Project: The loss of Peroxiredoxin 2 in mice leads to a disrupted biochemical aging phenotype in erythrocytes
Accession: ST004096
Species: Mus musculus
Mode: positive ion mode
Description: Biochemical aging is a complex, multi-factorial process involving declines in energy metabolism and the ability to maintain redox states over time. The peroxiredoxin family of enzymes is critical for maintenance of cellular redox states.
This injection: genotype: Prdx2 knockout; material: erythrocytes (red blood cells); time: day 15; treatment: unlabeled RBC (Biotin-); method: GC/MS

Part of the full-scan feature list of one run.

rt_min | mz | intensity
12.60 | 121.0 | 9.0e4
12.62 | 72.4 | 2.0e5
12.62 | 282.1 | 9.5e4
12.62 | 205.1 | 7.4e4
12.65 | 311.5 | 6.5e4
12.66 | 56.1 | 1.3e5
12.66 | 57.1 | 7.9e4
12.67 | 96.1 | 8.8e4
12.67 | 192.1 | 6.3e4
12.67 | 129.1 | 6.9e4
12.69 | 193.2 | 1.1e5
12.69 | 221.3 | 6.7e4
12.69 | 57.2 | 6.3e4
12.70 | 77.0 | 8.9e4
12.70 | 192.4 | 6.5e4
12.71 | 206.3 | 1.3e5
12.72 | 299.2 | 1.6e5
12.72 | 217.3 | 8.5e4
12.72 | 317.3 | 6.7e4
12.72 | 318.3 | 1.4e5
12.72 | 314.6 | 6.6e4
12.72 | 300.3 | 6.5e4
12.73 | 191.2 | 1.2e5
12.73 | 193.1 | 7.5e4
12.74 | 131.1 | 8.0e4
12.74 | 429.1 | 6.7e4
12.77 | 149.1 | 8.2e4
12.79 | 341.2 | 6.6e4
12.81 | 156.1 | 6.8e4
12.81 | 299.1 | 1.2e5
12.81 | 206.0 | 1.2e5
12.81 | 131.2 | 6.4e4
12.81 | 94.8 | 6.4e4
12.81 | 217.2 | 8.8e4
12.81 | 315.1 | 7.5e4
12.82 | 300.1 | 7.0e4
12.82 | 221.3 | 7.0e4
12.83 | 206.5 | 1.5e5
12.83 | 341.1 | 9.4e4
12.84 | 133.1 | 9.4e4
12.86 | 192.2 | 6.7e4
12.86 | 243.2 | 6.3e4
12.86 | 245.2 | 3.0e5
12.86 | 204.2 | 1.9e5
12.86 | 74.1 | 1.5e5
12.86 | 149.1 | 7.1e4
12.86 | 205.2 | 1.2e5
12.86 | 217.3 | 1.1e5
12.86 | 148.1 | 8.2e4
12.88 | 96.0 | 1.1e5
12.88 | 193.1 | 7.0e4
12.89 | 282.1 | 9.0e4
12.89 | 283.2 | 8.0e4
12.89 | 221.3 | 1.2e5
12.89 | 355.1 | 1.1e5
12.90 | 220.7 | 9.1e4
12.92 | 55.2 | 9.2e4
12.92 | 146.4 | 6.9e4
12.93 | 96.2 | 8.6e4
12.94 | 267.2 | 9.2e4
12.96 | 148.1 | 8.2e4
12.96 | 72.2 | 1.2e5
12.97 | 340.9 | 7.2e4
12.97 | 96.2 | 6.8e4
12.98 | 204.3 | 1.5e5
12.99 | 299.4 | 8.8e4
13.03 | 95.2 | 6.8e4
13.03 | 299.0 | 9.1e4
13.04 | 282.2 | 7.0e4
13.05 | 146.7 | 1.3e5
13.06 | 280.5 | 6.5e4
13.06 | 341.3 | 8.8e4
13.07 | 90.1 | 1.9e5
13.07 | 119.1 | 1.4e5
13.07 | 83.2 | 1.2e5
13.07 | 103.1 | 7.0e4
13.07 | 58.1 | 6.7e4
13.07 | 327.1 | 6.4e4
13.07 | 85.4 | 6.3e4
13.07 | 104.1 | 3.0e5
13.07 | 69.1 | 1.9e5
13.07 | 85.0 | 1.4e5
13.07 | 78.1 | 1.4e5
13.07 | 134.1 | 1.3e5
13.07 | 117.0 | 1.1e5
13.07 | 56.1 | 1.1e5
13.07 | 131.2 | 1.0e5
13.07 | 79.1 | 9.5e4
13.07 | 54.2 | 8.8e4
13.07 | 118.2 | 6.8e4
13.07 | 65.1 | 6.7e4
13.07 | 81.8 | 6.6e4
13.08 | 77.0 | 1.6e5
13.08 | 106.1 | 9.1e4
13.08 | 77.8 | 6.8e4
13.08 | 146.2 | 6.6e4
13.09 | 95.3 | 6.5e4
13.10 | 299.1 | 1.3e5
13.10 | 283.1 | 7.9e4
13.10 | 281.1 | 2.0e5
